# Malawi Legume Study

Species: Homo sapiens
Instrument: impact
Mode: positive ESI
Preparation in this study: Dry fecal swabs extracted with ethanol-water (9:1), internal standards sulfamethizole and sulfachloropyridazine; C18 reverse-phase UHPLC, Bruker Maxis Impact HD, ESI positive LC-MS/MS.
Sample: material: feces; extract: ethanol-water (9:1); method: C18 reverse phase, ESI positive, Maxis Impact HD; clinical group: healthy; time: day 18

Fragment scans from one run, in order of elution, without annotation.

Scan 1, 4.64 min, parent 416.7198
119.084; 15
121.098; 35
133.100; 13
135.115; 15
145.097; 19
146.102; 16
147.113; 20
161.127; 23
219.012; 41
237.026; 26
261.025; 39
274.181; 15
279.034; 77
369.061; 34
381.305; 38
396.209; 100
396.711; 19
397.217; 18
399.313; 53
400.322; 16
405.210; 79
416.720; 14

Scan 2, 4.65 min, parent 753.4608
115.039; 4
133.047; 14
133.098; 4
135.115; 5
145.044; 10
163.055; 7
189.160; 4
207.170; 5
217.195; 4
229.192; 6
255.208; 4
277.087; 3
295.096; 22
365.308; 6
405.343; 6
423.352; 100
424.359; 31
425.361; 9
441.364; 46
442.369; 12
459.372; 5
735.455; 7

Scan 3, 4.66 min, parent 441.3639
109.100; 15
119.088; 15
135.117; 19
153.126; 15
175.145; 16
177.159; 22
187.144; 11
189.159; 13
203.176; 21
217.193; 18
219.165; 18
221.186; 23
233.183; 11
275.225; 10
329.283; 10
401.730; 11
405.336; 20
409.756; 10
411.360; 10
423.358; 59
424.356; 24
441.363; 100

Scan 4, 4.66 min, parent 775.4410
159.113; 2
173.124; 2
175.025; 2
180.096; 2
199.065; 2
215.134; 2
267.061; 2
335.022; 2
335.084; 5
383.315; 2
439.150; 2
536.973; 3
605.574; 2
631.267; 3
656.306; 2
685.420; 2
698.209; 2
700.204; 2
709.742; 2
711.311; 2
738.306; 2
775.442; 100

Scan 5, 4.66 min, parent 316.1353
105.030; 18
120.076; 11
124.070; 14
133.106; 11
149.057; 66
165.953; 8
176.037; 8
179.055; 8
180.099; 100
180.131; 9
181.098; 18
196.058; 15
200.031; 9
204.025; 20
211.113; 10
222.042; 18
232.922; 9
237.148; 10
240.051; 40
255.146; 8
303.165; 44
304.174; 9

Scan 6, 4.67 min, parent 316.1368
107.079; 5
120.082; 13
126.086; 5
149.057; 83
150.058; 8
162.093; 6
163.093; 8
180.070; 5
180.099; 100
181.104; 16
206.038; 12
222.037; 8
224.060; 9
237.152; 8
239.063; 6
240.050; 26
241.055; 9
246.150; 5
255.162; 11
258.058; 13
277.114; 5
303.160; 38

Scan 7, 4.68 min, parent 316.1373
107.071; 8
125.090; 7
138.087; 11
149.055; 100
166.081; 12
180.097; 91
181.105; 22
182.107; 7
208.005; 6
222.039; 20
229.132; 7
240.044; 18
248.080; 7
254.078; 11
255.155; 24
258.056; 9
262.168; 7
302.090; 7
303.095; 7
303.162; 46
304.177; 14
316.136; 8

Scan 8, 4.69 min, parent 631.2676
133.084; 21
140.067; 24
158.080; 10
170.036; 11
172.904; 10
178.108; 9
199.122; 9
204.030; 12
222.036; 13
258.061; 11
265.160; 10
279.813; 12
303.161; 18
329.111; 13
331.163; 11
347.120; 21
365.125; 35
383.128; 12
425.232; 9
499.451; 9
584.185; 9
631.265; 100

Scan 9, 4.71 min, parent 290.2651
162.094; 7
163.997; 7
188.140; 7
197.050; 5
220.928; 8
229.110; 7
236.167; 8
242.247; 29
243.247; 15
248.084; 6
255.069; 11
263.109; 7
288.237; 12
290.262; 100

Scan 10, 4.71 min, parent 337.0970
85.027; 3
99.990; 4
140.082; 4
168.082; 3
180.012; 4
180.099; 16
181.107; 3
196.059; 6
222.031; 7
224.059; 6
227.042; 4
240.049; 5
250.982; 4
258.018; 3
258.068; 5
259.067; 4
291.087; 3
303.163; 10
316.135; 9
317.997; 4
325.007; 4
337.098; 100

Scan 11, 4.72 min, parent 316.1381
84.079; 10
95.083; 15
97.098; 11
111.114; 21
119.051; 9
138.086; 15
149.057; 100
150.066; 15
166.165; 10
167.088; 11
179.087; 10
180.102; 14
188.124; 10
222.041; 12
237.127; 10
241.055; 13
245.224; 12
258.061; 10
281.244; 25
282.247; 10
299.260; 10
316.139; 9

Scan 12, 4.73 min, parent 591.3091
124.076; 6
133.080; 6
136.068; 3
138.087; 3
164.068; 11
180.022; 3
180.099; 99
181.102; 20
210.113; 3
303.164; 100
304.169; 20
343.156; 52
344.162; 31
413.221; 4
441.181; 3
465.222; 3
467.237; 3
468.237; 27
469.250; 3
535.761; 3
589.304; 4
591.310; 22

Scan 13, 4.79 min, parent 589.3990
149.125; 9
166.090; 11
180.098; 57
201.094; 8
201.158; 9
207.179; 9
303.160; 26
343.162; 100
344.171; 30
410.353; 8
421.335; 18
422.338; 12
426.651; 8
427.373; 9
439.346; 31
457.377; 8
458.358; 9
464.202; 9
467.236; 11
468.242; 19
469.243; 9
587.342; 11

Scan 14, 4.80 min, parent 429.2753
81.068; 6
86.100; 6
95.091; 9
111.119; 6
133.064; 6
133.102; 7
161.131; 6
169.020; 11
189.124; 6
243.179; 8
267.217; 6
329.966; 6
334.133; 6
360.086; 8
368.014; 7
384.104; 7
387.027; 7
387.219; 8
405.006; 6
413.301; 8
427.334; 14
429.274; 100

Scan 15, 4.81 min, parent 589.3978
99.083; 9
120.078; 8
121.097; 8
123.113; 13
124.081; 9
180.101; 31
185.130; 9
211.119; 9
245.176; 8
265.131; 10
282.145; 12
291.160; 8
303.162; 31
343.156; 100
344.158; 15
345.167; 10
346.194; 9
421.339; 26
422.346; 15
439.349; 34
457.362; 15
464.203; 9

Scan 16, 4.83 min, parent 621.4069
177.110; 3
227.917; 3
229.919; 3
243.937; 4
245.935; 9
246.919; 4
247.926; 3
254.923; 3
274.927; 4
287.944; 4
288.930; 3
289.935; 3
290.930; 3
331.950; 3
393.960; 5
413.965; 4
455.976; 6
475.987; 10
477.976; 6
539.995; 19
558.002; 6
621.404; 100

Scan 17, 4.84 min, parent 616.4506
117.090; 59
162.054; 51
172.941; 36
175.149; 37
202.081; 44
212.918; 38
243.937; 76
245.929; 53
246.915; 41
247.925; 38
290.922; 47
331.942; 44
408.992; 37
413.969; 40
415.955; 42
431.241; 45
477.977; 67
493.184; 44
511.207; 84
513.206; 47
531.213; 36
616.452; 100

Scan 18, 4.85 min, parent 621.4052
204.971; 3
208.961; 3
243.934; 4
245.934; 4
246.915; 5
247.929; 2
248.909; 2
274.926; 2
287.943; 3
289.942; 5
290.922; 5
311.945; 2
331.948; 5
351.950; 2
393.953; 5
413.969; 5
455.979; 2
475.984; 5
477.983; 6
539.996; 11
558.008; 7
621.404; 100

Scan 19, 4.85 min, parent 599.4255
89.055; 8
115.078; 9
117.088; 100
133.082; 14
155.018; 10
165.096; 9
175.129; 57
177.107; 10
190.115; 10
229.133; 9
233.172; 27
286.198; 9
291.217; 19
309.359; 9
341.300; 9
480.338; 9
486.275; 9
513.968; 8
536.342; 8
553.138; 8
596.981; 9
599.427; 8

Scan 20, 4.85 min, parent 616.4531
168.111; 39
175.128; 69
224.058; 34
242.921; 38
243.938; 64
244.926; 39
247.926; 69
250.946; 37
268.118; 34
285.944; 39
289.936; 54
351.947; 47
355.251; 40
384.323; 41
395.218; 41
413.228; 100
413.961; 43
500.254; 39
539.995; 79
599.429; 46
601.251; 38
601.325; 38

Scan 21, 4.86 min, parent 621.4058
241.939; 3
243.935; 5
245.933; 4
246.922; 4
247.930; 6
267.938; 4
269.932; 5
285.948; 4
287.942; 5
289.933; 3
290.922; 6
292.919; 3
311.944; 3
329.950; 4
331.950; 4
351.951; 4
393.960; 4
477.983; 5
513.203; 3
540.002; 8
540.995; 3
621.405; 100

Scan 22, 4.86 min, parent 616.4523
102.065; 97
141.020; 63
162.957; 65
245.939; 96
248.912; 53
285.847; 69
285.932; 66
287.946; 100
290.922; 75
291.930; 57
316.037; 56
326.908; 57
351.957; 75
373.961; 72
393.965; 74
413.225; 74
432.243; 56
493.178; 53
513.212; 74
529.198; 79
573.150; 63
591.308; 72

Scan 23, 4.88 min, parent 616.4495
129.054; 42
133.086; 40
177.110; 84
207.050; 41
225.142; 45
234.180; 40
245.935; 73
266.913; 37
281.107; 40
287.942; 61
313.141; 46
325.147; 59
413.976; 40
431.239; 41
511.189; 94
513.211; 80
514.209; 58
539.995; 100
556.412; 42
562.998; 43
591.314; 87
616.454; 86

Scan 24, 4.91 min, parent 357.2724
81.068; 6
93.067; 7
107.089; 5
121.099; 5
147.110; 5
149.130; 7
158.131; 5
161.125; 12
163.071; 8
181.119; 9
215.172; 7
237.166; 6
247.167; 15
261.196; 8
263.116; 7
264.938; 7
292.039; 6
295.230; 6
324.728; 5
331.208; 5
355.286; 6
357.273; 100

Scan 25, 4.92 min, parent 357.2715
81.068; 7
90.975; 6
129.100; 5
147.120; 6
161.128; 12
178.046; 6
181.119; 6
189.090; 6
196.092; 7
197.137; 8
201.096; 5
242.034; 5
247.164; 5
258.044; 5
288.915; 6
301.211; 9
333.043; 6
338.844; 5
340.243; 5
353.834; 5
355.249; 6
357.273; 100

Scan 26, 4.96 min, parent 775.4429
193.073; 3
211.141; 3
221.134; 3
240.092; 3
293.778; 4
299.104; 3
299.139; 4
365.071; 3
473.702; 3
570.934; 4
582.558; 3
599.184; 3
609.108; 3
680.943; 3
696.466; 3
723.859; 4
729.055; 3
744.194; 3
763.160; 3
766.705; 3
773.346; 3
775.444; 100

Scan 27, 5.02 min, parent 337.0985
99.041; 3
100.992; 4
135.039; 5
180.102; 10
192.870; 7
212.148; 4
225.021; 3
227.091; 4
233.876; 5
270.862; 4
277.102; 3
306.071; 5
307.680; 6
312.665; 4
315.119; 6
321.235; 5
324.137; 10
329.987; 6
335.226; 7
337.099; 100

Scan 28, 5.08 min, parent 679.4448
86.100; 13
133.100; 10
148.122; 9
162.112; 16
166.091; 9
171.061; 9
194.874; 11
225.016; 10
244.029; 12
297.255; 9
353.266; 9
451.917; 9
486.356; 11
505.325; 9
534.037; 10
538.501; 18
553.863; 10
573.589; 11
583.060; 9
601.415; 11
659.135; 11
679.447; 100

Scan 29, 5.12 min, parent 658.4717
99.078; 19
101.095; 7
117.088; 100
154.962; 7
175.129; 39
182.079; 7
189.073; 7
190.114; 7
200.088; 8
232.131; 9
233.166; 20
250.976; 9
274.000; 10
305.025; 9
309.222; 8
390.137; 7
397.269; 8
425.294; 8
432.405; 8
578.364; 8
581.428; 12
654.955; 7

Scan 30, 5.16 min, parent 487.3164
95.081; 8
134.961; 8
162.111; 15
217.153; 9
236.961; 8
277.218; 10
283.097; 9
298.057; 8
324.232; 8
349.248; 8
370.344; 9
409.131; 8
429.691; 9
430.705; 9
437.188; 8
441.234; 9
447.211; 14
465.229; 13
467.261; 10
485.258; 10
485.337; 11
487.314; 100

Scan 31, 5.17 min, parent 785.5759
137.091; 2
149.129; 5
175.145; 5
181.116; 3
187.146; 2
195.134; 4
201.162; 2
203.177; 2
207.134; 3
215.177; 3
221.153; 3
229.190; 3
247.167; 3
275.196; 3
339.260; 6
357.271; 100
358.275; 32
359.279; 3
375.281; 18
376.286; 6
393.294; 3
785.587; 2

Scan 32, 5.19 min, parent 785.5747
135.115; 4
147.114; 2
149.135; 2
173.129; 3
175.148; 5
195.136; 2
201.156; 3
207.135; 3
221.148; 2
243.210; 2
275.193; 3
339.267; 3
357.221; 3
357.272; 100
358.233; 3
358.276; 18
359.275; 2
375.281; 12
376.291; 6
393.298; 3
749.558; 2
785.570; 3

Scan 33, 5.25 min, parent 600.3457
124.079; 7
125.032; 8
140.068; 6
188.092; 4
299.255; 4
335.077; 5
340.312; 5
341.298; 12
363.249; 4
409.343; 5
465.308; 5
509.100; 5
523.287; 5
559.265; 4
559.319; 11
566.307; 4
577.330; 100
578.339; 34
579.336; 11
595.343; 50
596.333; 14
597.344; 9

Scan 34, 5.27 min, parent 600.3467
129.048; 12
135.003; 8
184.227; 9
188.089; 9
221.135; 8
291.896; 8
299.258; 8
341.304; 40
518.286; 13
543.373; 8
551.215; 8
559.321; 12
577.332; 100
578.276; 11
578.331; 63
579.335; 10
580.323; 9
583.820; 9
595.340; 54
596.349; 26
597.344; 9
598.312; 12

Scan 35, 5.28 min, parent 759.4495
173.027; 2
180.112; 2
184.071; 4
192.978; 2
269.165; 1
299.128; 3
325.987; 2
335.086; 8
426.368; 1
493.344; 1
522.288; 2
551.384; 2
554.029; 2
625.366; 2
635.377; 2
644.297; 2
699.573; 1
716.011; 1
756.820; 2
757.361; 1
757.923; 2
759.450; 100

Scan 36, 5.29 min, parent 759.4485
134.053; 2
163.145; 2
175.035; 2
177.043; 2
184.073; 2
253.105; 2
271.918; 2
287.239; 3
335.097; 7
342.015; 2
353.957; 2
362.048; 2
382.895; 3
383.094; 3
424.980; 2
475.156; 3
486.000; 2
499.745; 2
503.974; 2
621.212; 2
704.842; 2
759.450; 100

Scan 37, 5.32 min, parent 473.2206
81.067; 2
155.104; 3
159.110; 2
176.935; 2
185.051; 2
193.151; 2
212.197; 2
213.126; 2
215.012; 2
215.996; 2
243.129; 2
273.091; 3
296.110; 2
304.906; 2
319.373; 2
329.174; 2
370.961; 2
451.015; 3
452.382; 3
467.730; 3
471.289; 9
473.221; 100

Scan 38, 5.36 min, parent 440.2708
96.090; 5
121.098; 5
161.129; 8
175.144; 9
177.160; 8
189.161; 6
201.164; 8
207.173; 6
215.180; 7
221.184; 7
229.189; 7
257.228; 6
299.202; 6
299.255; 100
300.260; 16
301.259; 8
404.070; 6
421.346; 6
423.357; 36
424.357; 9
438.186; 18
440.271; 8

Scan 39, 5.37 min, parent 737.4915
133.088; 4
161.134; 6
180.096; 6
202.171; 5
228.900; 5
294.011; 5
305.081; 4
312.922; 4
353.100; 5
355.899; 4
551.699; 5
557.356; 6
567.802; 5
590.909; 4
597.150; 4
623.328; 5
627.667; 5
630.976; 5
654.160; 4
666.690; 4
672.070; 5
737.483; 100

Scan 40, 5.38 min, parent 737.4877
175.131; 2
184.070; 2
232.004; 2
266.108; 2
274.996; 2
370.099; 2
384.809; 2
464.246; 2
510.192; 2
515.746; 2
518.287; 2
525.282; 2
628.631; 2
640.586; 2
680.040; 2
691.015; 2
696.258; 2
713.605; 2
731.784; 2
734.561; 3
735.420; 2
737.488; 100

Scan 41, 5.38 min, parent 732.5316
117.088; 43
138.008; 29
140.062; 43
142.939; 34
159.094; 47
175.135; 50
211.035; 27
229.030; 25
284.114; 25
304.143; 40
356.035; 25
378.021; 25
379.146; 28
435.156; 27
476.807; 25
511.026; 25
523.344; 26
578.686; 31
583.131; 29
655.037; 27
702.956; 26
732.528; 100

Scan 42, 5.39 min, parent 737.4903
124.998; 2
133.080; 1
167.994; 2
286.272; 1
405.095; 1
429.143; 1
480.225; 1
531.591; 1
543.079; 1
568.806; 2
575.814; 3
603.310; 1
622.802; 1
630.229; 1
649.958; 1
692.657; 2
714.042; 2
717.132; 1
725.217; 1
733.825; 1
735.050; 2
737.488; 100

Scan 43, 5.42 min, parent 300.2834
95.079; 5
97.055; 3
105.067; 3
116.019; 6
117.992; 4
126.087; 4
183.112; 4
190.959; 4
211.199; 4
216.999; 3
245.221; 5
251.118; 3
252.260; 6
256.749; 4
260.217; 4
264.263; 7
265.268; 7
282.153; 4
282.276; 100
283.235; 4
283.276; 13
300.288; 4

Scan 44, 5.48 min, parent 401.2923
93.069; 17
117.069; 16
227.184; 20
229.198; 16
267.170; 18
323.267; 19
324.093; 16
330.345; 18
333.117; 17
338.080; 17
358.042; 19
365.300; 22
376.144; 19
380.086; 20
383.016; 17
383.294; 81
383.326; 100
384.290; 24
384.326; 22
385.291; 20
385.325; 22
399.294; 42

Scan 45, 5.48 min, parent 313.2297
105.032; 11
125.085; 8
137.131; 6
149.032; 5
149.057; 29
167.918; 8
175.088; 7
194.104; 7
203.982; 8
215.996; 6
216.972; 7
224.014; 7
238.984; 6
246.016; 8
247.137; 6
252.107; 7
276.199; 6
277.210; 9
279.235; 8
290.996; 7
292.176; 8
313.227; 100

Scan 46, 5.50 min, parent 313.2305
77.036; 4
86.059; 5
105.028; 7
139.111; 5
142.017; 8
148.013; 5
149.056; 46
173.110; 4
184.049; 6
195.012; 5
202.084; 4
214.989; 5
246.982; 5
277.226; 7
285.166; 7
293.972; 5
299.062; 5
305.983; 4
311.136; 6
311.221; 6
311.254; 5
313.234; 100

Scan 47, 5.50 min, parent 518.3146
104.104; 33
124.997; 14
138.052; 9
176.935; 6
184.072; 100
185.070; 21
214.104; 8
224.111; 6
281.121; 9
355.658; 6
356.133; 8
368.820; 7
381.089; 7
389.896; 6
457.521; 11
475.038; 9
478.449; 7
492.033; 8
499.378; 7
500.206; 6
516.309; 7
518.315; 78

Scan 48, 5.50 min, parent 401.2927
95.088; 25
102.063; 26
147.113; 24
165.069; 25
200.109; 30
206.034; 41
212.078; 27
215.174; 26
237.154; 26
256.918; 37
269.185; 25
293.002; 24
294.003; 28
297.154; 24
301.064; 35
358.015; 25
365.311; 24
383.300; 53
383.326; 100
399.069; 26
399.306; 55
399.340; 31

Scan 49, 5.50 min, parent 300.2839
83.083; 5
85.028; 6
97.064; 6
147.086; 6
151.017; 6
151.106; 6
165.987; 5
176.064; 5
211.201; 5
221.143; 5
222.232; 7
232.914; 5
239.197; 5
239.233; 5
252.264; 8
261.113; 6
263.226; 5
272.184; 6
282.276; 100
283.276; 21
284.287; 10
300.284; 9

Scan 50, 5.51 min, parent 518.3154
94.075; 5
104.105; 10
124.996; 7
145.085; 6
181.986; 6
183.005; 6
184.070; 43
193.958; 5
204.949; 6
264.258; 6
347.163; 7
382.964; 5
397.971; 6
399.324; 6
448.219; 7
450.998; 9
474.993; 6
480.251; 6
487.007; 7
492.763; 5
515.355; 8
518.319; 100

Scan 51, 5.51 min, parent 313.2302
85.062; 7
110.984; 7
116.064; 9
149.054; 28
197.146; 7
223.055; 7
227.892; 6
240.051; 7
250.120; 7
253.085; 8
263.914; 7
282.188; 7
286.140; 4
288.930; 4
291.100; 6
293.171; 5
293.206; 6
295.058; 8
297.938; 6
311.248; 10
313.233; 100

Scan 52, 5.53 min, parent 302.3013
81.066; 16
109.096; 9
143.084; 10
147.106; 10
186.998; 10
209.117; 9
212.207; 11
215.143; 8
224.950; 9
229.974; 9
247.913; 8
252.264; 9
257.062; 10
257.122; 9
276.099; 9
282.275; 100
283.281; 29
284.297; 25
300.260; 10
300.287; 9
300.321; 10
302.300; 77

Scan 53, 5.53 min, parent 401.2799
117.998; 5
121.071; 4
149.093; 4
180.095; 7
193.095; 5
195.091; 6
227.180; 4
239.231; 9
248.913; 5
279.132; 5
287.141; 4
296.997; 5
333.189; 4
355.002; 7
363.314; 6
368.315; 4
370.983; 5
383.320; 11
388.019; 5
399.187; 6
399.309; 13
401.280; 100

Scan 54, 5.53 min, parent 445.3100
111.108; 10
219.055; 7
226.742; 9
235.110; 7
244.957; 7
264.269; 9
283.258; 7
283.959; 11
285.687; 11
287.144; 10
289.155; 10
300.990; 8
345.104; 8
347.057; 7
372.786; 11
407.739; 9
420.173; 8
424.052; 10
428.329; 20
437.735; 7
442.333; 9
445.306; 100

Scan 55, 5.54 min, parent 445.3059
110.067; 6
117.065; 8
122.024; 6
137.125; 6
208.172; 11
227.047; 8
233.052; 7
235.094; 7
254.946; 9
262.258; 10
282.027; 8
283.095; 8
284.248; 9
295.998; 9
300.844; 6
302.294; 6
303.126; 7
337.089; 8
410.315; 6
417.677; 7
431.326; 8
445.308; 100

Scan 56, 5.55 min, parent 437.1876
81.069; 6
85.025; 8
89.058; 6
95.081; 4
97.098; 5
107.054; 4
153.124; 5
158.996; 5
163.149; 4
180.987; 4
192.086; 5
193.090; 4
210.968; 5
257.955; 5
268.257; 4
293.128; 6
299.253; 100
300.254; 9
379.222; 6
422.269; 7
422.453; 5
437.192; 35

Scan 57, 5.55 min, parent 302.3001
81.068; 10
85.063; 4
95.084; 9
113.061; 5
114.133; 5
207.207; 6
241.127; 8
252.266; 8
253.255; 9
253.949; 5
254.282; 15
255.281; 7
263.078; 5
269.906; 6
280.799; 5
282.275; 100
283.071; 5
283.277; 35
284.291; 41
285.298; 12
300.275; 10
302.301; 100

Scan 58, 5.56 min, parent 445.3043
93.066; 7
115.958; 7
146.082; 8
164.006; 11
173.127; 7
196.085; 7
253.187; 9
255.138; 8
257.222; 8
265.020; 8
282.277; 7
298.197; 8
319.242; 8
322.098; 9
377.035; 11
377.236; 7
395.988; 9
413.015; 11
430.337; 8
437.174; 10
443.166; 7
445.303; 100

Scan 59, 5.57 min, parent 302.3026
81.069; 6
109.102; 5
125.123; 6
143.115; 5
152.032; 6
190.957; 5
221.991; 5
233.066; 7
237.064; 6
238.865; 5
253.270; 7
254.279; 9
265.274; 5
266.279; 7
275.913; 5
282.276; 59
283.275; 27
284.290; 88
285.026; 9
285.295; 33
300.279; 5
302.299; 100

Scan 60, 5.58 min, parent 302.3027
81.068; 4
87.067; 4
95.085; 6
96.084; 4
97.064; 5
117.992; 6
137.110; 5
137.142; 4
183.939; 8
236.010; 6
252.255; 4
253.101; 4
266.277; 10
268.287; 4
275.066; 4
282.201; 4
282.276; 100
283.278; 18
284.232; 4
284.290; 53
285.296; 13
302.300; 88
